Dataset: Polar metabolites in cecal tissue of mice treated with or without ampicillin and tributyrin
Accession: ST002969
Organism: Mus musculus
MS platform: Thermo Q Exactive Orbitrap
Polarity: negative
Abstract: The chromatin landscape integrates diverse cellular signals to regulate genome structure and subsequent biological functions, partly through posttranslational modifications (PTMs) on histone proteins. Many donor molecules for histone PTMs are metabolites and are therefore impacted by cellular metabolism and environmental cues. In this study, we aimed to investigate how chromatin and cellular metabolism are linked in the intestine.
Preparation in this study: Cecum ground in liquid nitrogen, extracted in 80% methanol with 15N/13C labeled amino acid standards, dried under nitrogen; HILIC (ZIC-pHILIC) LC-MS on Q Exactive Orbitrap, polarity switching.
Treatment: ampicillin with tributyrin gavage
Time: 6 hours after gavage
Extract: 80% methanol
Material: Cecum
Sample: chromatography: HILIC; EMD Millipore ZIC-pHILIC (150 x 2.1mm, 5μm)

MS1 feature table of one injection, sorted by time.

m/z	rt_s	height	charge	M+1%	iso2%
94.925	829	1.6e5	-	-	-
326.099	829	1.5e5	-	-	-
208.935	829	1.4e5	-	-	-
275.054	829	1.4e5	-	-	-
239.004	829	1.3e5	-	-	-
377.059	829	1.1e5	-	-	-
165.837	829	1.0e5	-	-	-
163.840	829	1.0e5	-	-	-
110.899	829	1.0e5	-	-	-
248.945	829	9.5e4	-	-	-
246.947	829	8.6e4	-	-	-
244.023	829	8.1e4	-	-	-
215.033	829	7.8e4	-	-	-
131.024	829	5.7e4	-	-	-
533.137	829	1.3e5	1	22	-
509.139	829	1.2e5	1	21	13
189.004	831	2.4e5	-	-	-
168.018	831	2.2e5	-	-	-
264.055	831	1.5e5	-	-	-
269.014	831	1.1e5	-	-	-
219.051	831	9.3e4	-	-	-
280.104	831	8.8e4	-	-	-
341.109	831	8.1e4	-	-	-
100.012	831	7.7e4	-	-	-
214.996	831	6.0e4	-	-	-
349.091	831	5.6e4	-	-	-
529.159	831	3.3e5	1	19	-
539.105	831	1.7e5	1	24	-
471.080	831	1.6e5	1	15	5
521.122	831	1.4e5	1	18	34
541.122	831	1.0e5	1	18	-
527.051	831	1.0e5	1	25	-
441.152	831	6.1e4	1	30	-
472.118	831	5.9e4	-	-	-
82.972	832	4.7e5	-	-	-
83.014	832	3.6e5	-	-	-
72.993	832	2.5e5	-	-	-
282.033	832	1.7e5	-	-	-
132.868	832	1.7e5	-	-	-
204.056	832	1.6e5	-	-	-
134.865	832	1.1e5	-	-	-
181.966	832	1.1e5	-	-	-
267.072	832	9.8e4	-	-	-
316.097	832	9.8e4	-	-	-
130.015	832	9.2e4	-	-	-
166.975	832	7.0e4	-	-	-
199.001	832	6.3e4	-	-	-
445.107	833	3.7e5	1	15	9
449.107	833	3.2e5	-	-	-
521.035	833	1.0e5	-	-	-
451.103	833	9.4e4	1	25	-
481.133	833	8.8e4	-	-	-
771.065	833	7.9e4	1	19	32
537.008	833	5.8e4	-	-	-
112.988	834	4.5e5	-	-	-
313.057	834	3.5e5	-	-	-
105.019	834	3.1e5	-	-	-
161.009	834	2.8e5	-	-	-
158.082	834	2.5e5	-	-	-
228.009	834	2.4e5	-	-	-
294.993	834	2.3e5	-	-	-
115.004	834	2.0e5	-	-	-
250.093	834	1.6e5	-	-	-
249.061	834	8.0e4	-	-	-
136.863	834	6.5e4	-	-	-
202.072	834	6.0e4	-	-	-
543.175	835	3.2e5	1	24	7
469.139	835	8.6e4	1	19	22
731.833	835	6.3e4	2	86	-
647.149	835	6.0e4	1	30	9
281.088	836	5.3e5	1	15	-
134.895	836	3.5e5	-	-	-
290.088	836	1.8e5	-	-	-
154.869	836	1.6e5	-	-	-
254.034	836	1.2e5	-	-	-
217.016	836	1.1e5	-	-	-
160.062	836	1.0e5	-	-	-
129.039	836	1.0e5	-	-	-
326.065	836	7.8e4	-	-	-
144.007	836	7.6e4	-	-	-
304.071	836	7.4e4	-	-	-
306.076	836	7.3e4	-	-	-
613.051	837	1.6e5	1	25	8
495.076	837	1.2e5	1	22	34
459.099	837	8.4e4	1	19	-
450.109	837	7.8e4	-	-	-
482.135	837	6.2e4	-	-	-
146.046	838	1.5e5	-	-	-
321.083	838	8.2e4	-	-	-
201.077	838	6.7e4	-	-	-
555.138	838	2.4e5	1	21	6
538.145	838	1.4e5	-	-	-
152.872	840	2.0e5	-	-	-
252.063	840	1.1e5	-	-	-
316.034	840	9.0e4	-	-	-
223.109	840	8.9e4	-	-	-
206.082	840	8.4e4	-	-	-
113.055	840	5.7e4	-	-	-
468.140	840	2.4e5	-	-	-
508.112	840	9.4e4	1	16	6
